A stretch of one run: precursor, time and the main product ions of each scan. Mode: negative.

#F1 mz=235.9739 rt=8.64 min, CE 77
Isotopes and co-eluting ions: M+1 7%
mz,intensity
52.6950,12
55.2282,12
59.0140,100
60.3119,12
64.3631,11
76.4311,11
90.4396,12
93.3921,10

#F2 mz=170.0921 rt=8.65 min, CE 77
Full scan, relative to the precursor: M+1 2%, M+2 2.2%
mz,intensity
72.0094,43
128.9632,21
153.0655,100
170.0923,45

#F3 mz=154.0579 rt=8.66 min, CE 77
mz,intensity
47.3626,13
47.9996,100
54.2524,11
65.4530,12
76.5243,12
89.0342,10
92.1559,13
95.6374,11
113.8777,12

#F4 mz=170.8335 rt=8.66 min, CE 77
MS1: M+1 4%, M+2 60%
mz,intensity
62.7392,28
65.4077,25
71.1373,29
71.1431,28
71.4253,28
78.6882,27
170.8336,100

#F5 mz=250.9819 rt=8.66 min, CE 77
mz,intensity
54.6126,97
66.0756,94
80.6824,86
89.1507,100
93.3399,81

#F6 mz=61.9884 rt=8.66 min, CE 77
mz,intensity
45.9935,7
61.9885,100

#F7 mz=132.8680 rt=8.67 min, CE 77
mz,intensity
46.9685,2
57.0095,2
132.8681,100

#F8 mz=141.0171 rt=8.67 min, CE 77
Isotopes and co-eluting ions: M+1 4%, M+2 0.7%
mz,intensity
59.0140,100

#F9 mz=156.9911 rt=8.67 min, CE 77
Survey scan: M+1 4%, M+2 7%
mz,intensity
59.0139,100

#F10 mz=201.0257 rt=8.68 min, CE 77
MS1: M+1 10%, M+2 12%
mz,intensity
59.0139,100
157.0363,5
201.0253,6

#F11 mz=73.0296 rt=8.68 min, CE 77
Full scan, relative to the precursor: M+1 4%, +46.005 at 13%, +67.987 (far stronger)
mz,intensity
73.0297,100

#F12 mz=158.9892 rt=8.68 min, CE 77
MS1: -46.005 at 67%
mz,intensity
59.0138,100
99.9263,31
114.9494,21
116.9288,42

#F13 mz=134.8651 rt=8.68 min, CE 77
mz,intensity
92.0254,5
99.9264,4
134.8657,100

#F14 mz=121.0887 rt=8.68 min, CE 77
mz,intensity
42.7198,7
43.1998,6
51.2892,7
56.4423,8
80.3164,7
92.9840,8
104.7758,7
121.0887,100

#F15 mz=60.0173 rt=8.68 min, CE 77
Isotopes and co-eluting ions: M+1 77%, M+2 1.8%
mz,intensity
60.0173,100

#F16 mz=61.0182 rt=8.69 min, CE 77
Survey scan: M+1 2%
mz,intensity
61.0182,100

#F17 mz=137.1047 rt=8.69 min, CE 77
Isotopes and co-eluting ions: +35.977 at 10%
mz,intensity
81.0656,5
137.1048,100

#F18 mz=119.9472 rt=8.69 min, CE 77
mz,intensity
51.6681,7
61.9885,100
71.3360,7
76.9708,6

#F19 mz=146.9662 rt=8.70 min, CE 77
mz,intensity
45.9935,3
61.9885,100

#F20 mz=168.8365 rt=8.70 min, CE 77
mz,intensity
65.0272,45
95.0898,53
133.1216,49
168.8374,100

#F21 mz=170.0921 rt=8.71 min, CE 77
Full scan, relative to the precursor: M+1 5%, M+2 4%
mz,intensity
40.0437,20
72.0096,42
151.8232,18
153.0651,100
170.0923,33

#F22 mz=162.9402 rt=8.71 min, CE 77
mz,intensity
61.9885,100
63.9229,11
68.2619,11
74.3671,11
119.3426,11

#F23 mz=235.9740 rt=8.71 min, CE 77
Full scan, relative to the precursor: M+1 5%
mz,intensity
59.0139,100
67.7570,10
127.2413,9
151.4233,10
166.8429,9

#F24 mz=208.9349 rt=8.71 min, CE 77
mz,intensity
56.7184,100
68.3899,98
89.4756,92

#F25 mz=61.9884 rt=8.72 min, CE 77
mz,intensity
45.9935,7
61.9885,100

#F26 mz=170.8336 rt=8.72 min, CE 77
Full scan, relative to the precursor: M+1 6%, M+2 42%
mz,intensity
44.1225,29
44.9508,29
46.5872,26
62.1504,29
74.6234,29
140.7834,30
170.8335,100

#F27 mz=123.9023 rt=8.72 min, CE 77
mz,intensity
113.5461,7
123.9024,100

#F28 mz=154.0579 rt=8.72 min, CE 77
mz,intensity
47.9995,100
48.4004,13
61.8831,12
111.2392,12

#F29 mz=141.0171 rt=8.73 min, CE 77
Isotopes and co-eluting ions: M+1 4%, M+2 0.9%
mz,intensity
59.0139,100

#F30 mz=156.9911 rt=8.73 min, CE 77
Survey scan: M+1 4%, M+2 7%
mz,intensity
59.0139,100

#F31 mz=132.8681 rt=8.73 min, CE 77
mz,intensity
44.3659,2
45.5066,2
83.8796,2
90.2601,2
123.5915,2
132.8681,100

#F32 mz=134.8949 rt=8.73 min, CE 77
mz,intensity
41.9580,7
53.0817,8
92.0257,8
99.9258,12
134.8948,100

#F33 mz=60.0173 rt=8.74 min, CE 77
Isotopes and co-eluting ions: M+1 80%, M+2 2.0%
mz,intensity
60.0173,100

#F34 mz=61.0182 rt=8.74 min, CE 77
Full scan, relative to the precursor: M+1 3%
mz,intensity
61.0182,100

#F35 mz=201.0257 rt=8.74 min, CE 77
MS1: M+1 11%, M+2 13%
mz,intensity
59.0140,100
157.0358,9
201.0260,7

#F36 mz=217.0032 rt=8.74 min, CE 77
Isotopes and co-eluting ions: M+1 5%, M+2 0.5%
mz,intensity
59.0139,100
174.9926,31
217.0027,9

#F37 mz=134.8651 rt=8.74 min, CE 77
mz,intensity
92.0256,3
99.9261,4
134.8656,100

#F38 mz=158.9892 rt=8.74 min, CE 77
mz,intensity
49.0322,16
57.0888,18
59.0140,100
70.0797,15
99.9262,34
104.1235,16
114.9501,23
116.9288,97

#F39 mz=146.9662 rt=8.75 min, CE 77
mz,intensity
45.9935,4
61.9885,100

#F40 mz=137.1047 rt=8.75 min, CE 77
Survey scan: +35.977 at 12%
mz,intensity
47.9490,6
93.0463,8
137.1048,100

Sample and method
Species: Escherichia coli
Instrument: Thermo Orbitrap Exploris 240
Run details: time: 0 h; strain: clinical isolate; treatment: untreated growth control; material: bacterial cell pellet
Study: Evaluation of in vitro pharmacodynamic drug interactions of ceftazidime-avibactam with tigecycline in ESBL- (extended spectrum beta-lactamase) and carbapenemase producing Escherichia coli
